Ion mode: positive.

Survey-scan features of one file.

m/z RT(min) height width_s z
158.966 15.38 4.3e1 5 -
461.380 15.38 4.1e1 11 -
499.396 15.38 3.7e1 3 -
256.920 15.38 3.6e1 4 -
313.237 15.38 3.2e1 5 -
103.960 15.38 3.0e1 8 -
544.486 15.39 8.2e1 30 -
598.509 15.39 7.8e1 6 -
606.600 15.39 7.4e1 3 -
490.439 15.39 7.3e1 10 -
571.471 15.39 6.6e1 7 -
379.309 15.39 6.0e1 12 -
610.638 15.39 5.7e1 8 -
286.904 15.39 4.4e1 5 -
540.450 15.40 8.1e1 7 -
468.381 15.40 5.7e1 6 -
503.443 15.40 5.4e1 9 -
477.413 15.40 5.3e1 3 -
174.966 15.40 4.5e1 5 -
394.351 15.40 4.3e1 4 -
457.359 15.40 3.8e1 9 -
638.666 15.40 3.6e1 5 -
751.520 15.40 3.5e1 4 -
466.437 15.41 1.1e2 9 -
422.375 15.41 7.4e1 5 -
445.335 15.41 7.2e1 6 -
526.532 15.41 6.5e1 6 -
453.408 15.41 6.0e1 8 -
146.984 15.41 5.6e1 21 -
662.653 15.41 5.6e1 4 -
637.650 15.41 3.2e1 7 -
538.534 15.42 1.2e2 9 -
452.407 15.42 1.1e2 7 -
494.809 15.42 6.3e1 4 -
450.408 15.42 6.1e1 10 -
436.392 15.42 6.0e1 4 -
567.566 15.42 5.6e1 9 -
533.374 15.42 4.5e1 12 -
409.363 15.42 4.4e1 8 -
663.469 15.42 4.1e1 10 -
747.571 15.42 3.7e1 8 -
658.655 15.42 3.7e1 5 -
485.496 15.42 3.4e1 6 -
619.614 15.42 3.1e1 3 -
560.516 15.42 1.0e2 7 -
592.578 15.42 9.0e1 9 -
512.522 15.42 8.1e1 10 -
554.570 15.42 6.3e1 8 -
646.636 15.42 5.5e1 6 -
453.791 15.42 5.2e1 4 -
426.405 15.42 4.6e1 4 -
461.391 15.42 4.1e1 4 -
500.525 15.42 3.8e1 9 -
623.631 15.42 3.3e1 5 -
141.960 15.43 1.1e2 10 -
424.371 15.43 1.0e2 4 -
498.503 15.43 9.4e1 18 -
470.473 15.43 8.8e1 23 -
245.882 15.43 6.0e1 4 -
474.397 15.43 3.5e1 7 -
149.957 15.43 3.5e1 4 -
395.341 15.43 3.3e1 5 -
302.898 15.43 3.2e1 6 -
552.545 15.44 1.2e2 16 1
568.576 15.44 7.6e1 10 -
561.519 15.44 7.3e1 9 -
145.962 15.44 6.1e1 4 -
451.393 15.44 5.4e1 4 -
456.448 15.44 4.9e1 4 -
448.379 15.44 4.6e1 7 -
434.377 15.44 4.2e1 6 -
688.531 15.44 3.4e1 6 -
354.290 15.44 3.4e1 6 -
645.630 15.44 3.0e1 4 -
509.486 15.45 1.1e2 33 -
521.495 15.45 9.1e1 4 -
516.451 15.45 6.8e1 5 -
589.542 15.45 4.7e1 7 -
397.342 15.45 4.6e1 9 -
626.569 15.45 4.2e1 3 -
790.589 15.45 4.0e1 7 -
651.669 15.45 3.2e1 9 -
371.107 15.45 3.0e1 4 -
564.554 15.46 1.2e2 5 -
608.609 15.46 8.5e1 8 1
470.474 15.46 8.4e1 12 -
620.612 15.46 7.4e1 13 -
646.631 15.46 6.0e1 10 -
636.650 15.46 6.0e1 8 -
436.380 15.46 5.9e1 4 -
113.967 15.46 5.8e1 37 -
488.425 15.46 5.0e1 8 -
660.647 15.46 4.8e1 5 -
363.288 15.46 3.6e1 5 -
458.355 15.46 3.6e1 9 -
428.415 15.46 3.3e1 4 -
452.413 15.47 1.0e2 7 -
484.492 15.47 9.1e1 41 -
604.578 15.47 8.3e1 8 -
668.613 15.47 3.6e1 4 -
